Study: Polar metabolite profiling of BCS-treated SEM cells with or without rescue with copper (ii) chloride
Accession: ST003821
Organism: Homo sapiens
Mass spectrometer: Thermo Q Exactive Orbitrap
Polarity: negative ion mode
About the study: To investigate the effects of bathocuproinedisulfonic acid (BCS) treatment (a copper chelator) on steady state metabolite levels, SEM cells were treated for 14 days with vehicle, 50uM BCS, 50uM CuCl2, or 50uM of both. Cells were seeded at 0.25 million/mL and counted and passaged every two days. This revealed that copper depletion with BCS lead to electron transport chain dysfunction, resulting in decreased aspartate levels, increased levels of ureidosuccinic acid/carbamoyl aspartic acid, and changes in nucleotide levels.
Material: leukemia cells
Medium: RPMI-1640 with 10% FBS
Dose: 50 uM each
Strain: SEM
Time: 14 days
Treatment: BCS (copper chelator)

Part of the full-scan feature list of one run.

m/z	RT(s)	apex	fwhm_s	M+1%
275.013	279	1.8e6	4	-
247.977	279	1.7e6	4	-
217.982	279	1.6e6	6	-
138.942	281	2.0e6	10	-
262.989	281	1.8e6	10	-
241.974	283	1.5e6	13	-
273.965	284	8.7e5	32	-
351.011	284	1.5e6	7	-
399.960	284	1.3e6	4	-
208.974	286	1.7e6	6	-
380.986	287	1.8e6	6	-
229.974	289	1.6e6	6	-
260.095	293	1.9e6	7	-
303.957	296	1.3e6	7	-
261.194	296	1.2e6	6	-
306.842	302	1.7e6	6	-
338.958	303	2.0e6	6	-
263.973	310	1.8e6	24	-
350.953	310	1.4e6	6	-
303.957	310	1.4e6	9	-
139.994	311	1.8e6	9	-
78.906	316	1.8e6	9	-
273.965	325	8.8e5	16	-
243.989	325	2.0e6	17	-
306.843	325	1.7e6	7	-
273.991	326	8.7e5	6	-
307.127	327	1.5e6	8	-
126.986	330	1.8e6	9	-
306.843	334	1.8e6	4	-
236.969	335	2.0e6	6	-
78.906	338	1.7e6	9	-
88.218	341	1.5e6	12	-
259.095	344	1.9e6	6	-
273.965	347	6.9e5	12	-
260.013	348	1.7e6	6	-
259.949	350	9.8e5	10	-
263.973	350	1.8e6	22	-
78.906	350	1.7e6	7	-
108.003	350	1.5e6	9	-
306.842	350	1.4e6	7	-
88.107	351	1.6e6	9	-
229.036	354	6.7e5	5	-
152.985	356	7.9e5	16	-
379.978	357	1.9e6	18	-
183.000	357	1.7e6	22	-
145.014	357	1.4e6	23	-
214.995	357	6.2e5	4	-
198.986	357	5.1e5	15	-
378.970	358	8.5e5	8	-
307.128	358	3.9e5	7	-
776.963	359	9.2e5	9	-
165.041	359	7.2e5	37	-
286.920	360	6.7e5	39	-
168.008	360	5.6e5	23	-
156.001	360	4.1e5	12	-
167.988	360	3.5e5	7	-
394.751	362	1.7e6	7	18
153.992	362	1.3e6	13	-
91.022	362	8.8e5	25	-
257.869	362	7.4e5	6	-
795.938	362	6.0e5	6	-
264.160	362	3.6e5	12	-
258.098	362	3.5e5	9	-
426.938	363	1.3e6	57	-
288.917	363	3.9e5	6	-
626.956	363	3.3e5	23	-
235.977	363	2.8e5	8	-
197.977	365	6.0e5	9	-
625.952	366	1.1e6	38	-
242.176	366	4.2e5	8	-
87.009	366	2.0e5	6	-
307.022	367	3.4e5	12	-
472.943	367	3.1e5	28	-
395.000	367	1.3e6	15	-
108.003	367	4.4e5	10	-
227.202	367	4.3e5	22	-
165.019	367	3.3e5	9	-
257.873	369	5.6e5	6	-
153.946	369	2.6e5	19	-
185.155	370	3.6e5	7	-
795.941	370	3.1e5	13	-
169.087	370	2.6e5	6	-
88.107	370	2.5e5	12	-
273.005	372	5.6e5	14	-
241.036	372	2.8e5	10	-
150.002	372	2.1e5	9	-
169.000	372	2.1e5	19	-
460.900	373	4.5e5	15	-
115.040	373	5.2e5	123	-
396.175	373	1.7e5	19	-
394.759	375	1.1e6	12	-
84.332	375	5.5e5	9	-
143.071	375	4.0e5	38	-
382.984	375	3.1e5	23	-
281.248	375	2.3e5	9	-
84.444	375	1.8e5	6	-
259.046	375	1.7e5	6	-
428.934	376	2.0e5	24	-
280.983	376	1.7e5	46	-
278.011	376	1.6e5	7	-
256.237	376	4.6e5	38	-
106.996	376	4.0e5	4	-
212.002	376	3.2e5	35	-
185.112	376	3.1e5	18	-
135.945	376	2.0e5	7	-
229.036	376	1.7e5	7	-
171.139	378	7.1e5	130	-
395.995	378	3.3e5	9	-
248.973	378	3.0e5	22	-
828.897	378	2.4e5	6	-
212.984	378	1.6e5	6	-
275.995	378	1.2e5	12	-
395.175	379	9.5e5	5	-
122.025	379	3.5e5	15	-
154.996	379	2.6e5	6	-
395.188	380	3.2e5	6	-
417.949	380	1.3e5	31	-
458.903	381	9.9e5	57	-
106.996	381	3.4e5	22	-
84.444	381	2.6e5	6	-
834.904	381	2.5e5	22	-
163.077	381	1.9e5	9	-
213.982	381	1.6e5	22	-
277.944	381	1.6e5	12	-
95.014	381	1.5e5	9	-
307.128	381	1.4e5	9	-
395.757	381	1.3e5	14	-
367.991	381	1.1e5	6	-
814.923	382	5.7e5	31	-
171.103	382	4.7e5	62	-
241.217	382	2.2e5	8	-
169.098	382	1.6e5	25	-
274.893	382	1.2e5	6	-
362.807	382	1.2e5	6	-
307.022	383	1.7e5	12	-
606.054	384	1.8e5	10	-
198.986	384	1.7e5	19	-
88.107	384	1.5e5	9	-
199.098	384	1.4e5	9	-
141.092	384	1.4e5	7	-
115.076	385	1.1e6	114	-
220.179	385	4.4e5	13	-
213.041	385	2.5e5	28	-
391.188	385	2.3e5	7	-
166.015	385	2.2e5	37	-
108.003	385	2.2e5	6	-
197.996	385	2.1e5	10	-
398.798	385	2.1e5	7	-
144.111	385	1.8e5	12	-
161.036	385	1.7e5	9	-
239.060	385	1.6e5	9	-
180.993	385	1.6e5	7	-
344.980	385	1.6e5	25	-
269.249	385	1.5e5	9	-
121.029	387	1.7e6	41	-
203.083	387	7.4e5	22	-
394.747	387	3.2e5	4	-
233.155	387	2.9e5	12	-
84.444	387	2.8e5	15	-
350.004	387	2.7e5	46	-
156.001	387	2.4e5	12	-
169.087	387	1.6e5	6	-
180.989	387	1.6e5	6	-
244.985	387	1.5e5	4	-
461.904	387	1.5e5	6	-
107.991	387	1.2e5	6	-
258.093	387	1.2e5	4	-
284.268	388	1.4e5	31	-
148.044	388	6.5e5	15	-
137.024	388	1.9e5	7	-
205.160	388	1.4e5	7	-
154.058	390	1.3e6	22	-
101.061	390	5.8e5	121	-
394.760	390	5.3e5	7	-
154.996	390	2.6e5	10	-
274.892	390	1.6e5	6	-
250.145	390	1.6e5	15	-
322.981	390	1.4e5	18	-
297.047	390	1.3e5	10	-
815.924	390	1.2e5	6	-
213.186	390	1.1e5	12	-
143.108	391	1.5e6	40	-
761.972	391	1.1e6	41	-
84.333	391	8.4e5	34	-
163.025	391	2.4e5	13	-
398.803	391	1.8e5	6	-
163.076	391	1.8e5	10	-
170.019	391	1.3e5	6	-
80.891	391	1.2e5	10	-
173.082	391	1.1e5	7	-
88.004	391	1.1e5	9	-
119.035	391	1.1e5	7	-
84.554	391	1.0e5	19	-
353.007	392	6.7e5	53	-
129.019	392	5.6e5	15	-
237.124	392	2.2e5	13	-
137.036	392	2.2e5	28	-
187.098	392	1.7e5	9	-
459.905	392	1.7e5	15	-
290.013	392	1.5e5	6	-
